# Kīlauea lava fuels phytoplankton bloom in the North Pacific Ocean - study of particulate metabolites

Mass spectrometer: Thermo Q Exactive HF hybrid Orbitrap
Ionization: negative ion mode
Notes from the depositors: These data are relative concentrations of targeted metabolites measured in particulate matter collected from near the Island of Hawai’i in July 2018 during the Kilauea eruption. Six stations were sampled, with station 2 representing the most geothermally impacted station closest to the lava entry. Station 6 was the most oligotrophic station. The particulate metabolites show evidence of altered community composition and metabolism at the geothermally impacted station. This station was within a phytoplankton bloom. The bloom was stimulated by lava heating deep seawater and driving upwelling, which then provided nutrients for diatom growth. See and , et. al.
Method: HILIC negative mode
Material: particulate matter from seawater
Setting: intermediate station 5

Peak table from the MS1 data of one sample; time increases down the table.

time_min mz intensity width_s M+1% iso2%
21.18 233.155 8.4e4 6 - -
21.19 91.029 2.8e5 7 - -
21.19 92.024 2.6e5 7 - -
21.19 66.009 2.5e5 8 - -
21.19 65.013 2.4e5 6 - -
21.19 148.051 2.3e5 7 - -
21.19 163.062 2.1e5 6 - -
21.19 134.035 1.9e5 6 - -
21.19 122.035 1.8e5 6 - -
21.19 150.067 1.7e5 6 - -
21.19 81.045 1.5e5 7 - -
21.19 107.024 1.3e5 6 - -
21.19 108.019 1.2e5 6 - -
21.19 117.928 1.1e5 48 - -
21.19 137.035 9.3e4 8 - -
21.23 131.035 2.8e5 6 - -
21.23 105.045 2.0e5 6 - -
21.23 171.067 1.8e5 26 - -
21.23 90.009 1.6e5 8 - -
21.23 120.056 1.6e5 8 - -
21.23 93.008 1.3e5 6 - -
21.23 161.979 1.3e5 49 - -
21.23 159.067 1.2e5 7 - -
21.23 133.051 1.2e5 6 - -
21.23 123.055 9.3e4 6 - -
21.23 175.062 8.8e4 6 - -
21.24 114.935 3.3e5 7 - -
21.24 61.027 2.2e5 20 - -
21.26 218.970 1.2e5 54 - -
21.26 249.971 9.5e4 17 - -
21.27 227.753 1.2e5 6 - -
21.27 240.871 6.3e4 12 - -
21.30 60.957 2.1e5 19 - -
21.32 87.008 7.2e4 7 - -
21.33 130.983 2.0e5 45 - -
21.33 60.975 1.1e5 9 - -
21.35 60.967 1.4e5 10 - -
21.35 270.066 7.0e4 14 - -
21.36 114.935 3.3e5 6 - -
21.36 103.988 1.5e5 22 - -
21.36 86.024 7.7e4 5 - -
21.38 60.974 9.5e4 12 - -
21.38 348.914 6.5e4 8 - -
21.38 328.906 5.1e4 6 - -
21.39 118.965 2.8e5 47 - -
21.39 76.997 7.0e4 8 - -
21.41 61.003 1.8e5 15 - -
21.43 60.957 1.5e5 6 - -
21.43 237.125 1.1e5 18 - -
21.44 61.010 1.4e5 11 - -
21.44 112.985 9.0e4 47 - -
21.44 171.138 9.0e4 32 - -
21.46 156.942 1.4e5 15 - -
21.47 61.010 1.3e5 30 - -
21.49 140.965 2.5e5 7 - -
21.49 234.947 8.5e4 11 - -
21.50 172.976 1.1e5 17 - -
21.50 186.933 7.5e4 6 - -
21.53 260.079 3.3e5 6 - -
